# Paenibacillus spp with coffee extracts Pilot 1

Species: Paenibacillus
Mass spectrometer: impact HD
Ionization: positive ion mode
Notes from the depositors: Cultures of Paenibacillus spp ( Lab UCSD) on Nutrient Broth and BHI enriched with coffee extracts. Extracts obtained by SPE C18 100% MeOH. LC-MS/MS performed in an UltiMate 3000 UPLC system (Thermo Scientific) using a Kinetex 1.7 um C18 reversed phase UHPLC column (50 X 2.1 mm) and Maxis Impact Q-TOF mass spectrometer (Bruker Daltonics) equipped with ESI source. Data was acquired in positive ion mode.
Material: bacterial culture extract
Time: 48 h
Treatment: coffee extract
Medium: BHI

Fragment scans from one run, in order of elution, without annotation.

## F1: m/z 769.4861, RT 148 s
strong (>30%): 215.1189 385.2354
medium (5-30%): 155.0549 171.0516 216.1217 244.1119 272.1449 345.1667 386.2382 496.7567

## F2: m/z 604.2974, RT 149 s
strong (>30%): 136.0468 169.1088 197.1066 227.0835 233.1100 261.1070 326.1591 360.1819 489.2300 604.2968

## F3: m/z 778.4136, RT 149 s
strong (>30%): 454.2244 511.2478 778.4130
medium (5-30%): 127.0565 155.0551 187.0848 357.1673 394.2370 422.2328 455.2274

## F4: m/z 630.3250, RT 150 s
strong (>30%): 244.1115 284.1093 415.2112
medium (5-30%): 129.0725 147.0489 155.0549 186.1009 245.1131 259.1392 630.3251

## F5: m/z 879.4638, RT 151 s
strong (>30%): 454.2248 511.2484 879.4637
medium (5-30%): 155.0553 357.1674 455.2276 512.2513 523.2851 693.3592 721.3913

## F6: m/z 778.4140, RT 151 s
strong (>30%): 155.0552 244.1117 357.1672 454.2246 511.2484 537.3738 778.4133
medium (5-30%): 345.1668 440.2440 455.2272

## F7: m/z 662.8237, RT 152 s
strong (>30%): 203.0815 231.0791 662.8234
medium (5-30%): 110.0387 116.0390 245.0594 253.1126 346.1140 475.1628 605.2916

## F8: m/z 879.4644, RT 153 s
strong (>30%): 454.2248 511.2481 879.4635
medium (5-30%): 155.0552 187.0851 357.1675 455.2274 512.2512 523.2852 721.3904

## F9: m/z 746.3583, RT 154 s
strong (>30%): 217.1135 244.1479 682.3579 683.3618 746.3572
medium (5-30%): 226.1355 245.1512 259.0586 292.1151 488.2829

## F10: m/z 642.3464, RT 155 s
strong (>30%): 226.0992 355.1506 472.2348
medium (5-30%): 70.0257 115.0548 198.1019 227.1020 357.1658 455.2086 473.2379

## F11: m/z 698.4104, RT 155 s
strong (>30%): 183.1258 211.1233 217.0980 312.1787 318.1535 528.2990
medium (5-30%): 268.1494 294.1666 313.1819 482.2928

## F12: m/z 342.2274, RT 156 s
strong (>30%): 70.0256 183.1257 229.1355
medium (5-30%): 86.0599 230.1382
weak (<5%): 71.0290 98.0258 132.0724 184.1284 211.1228
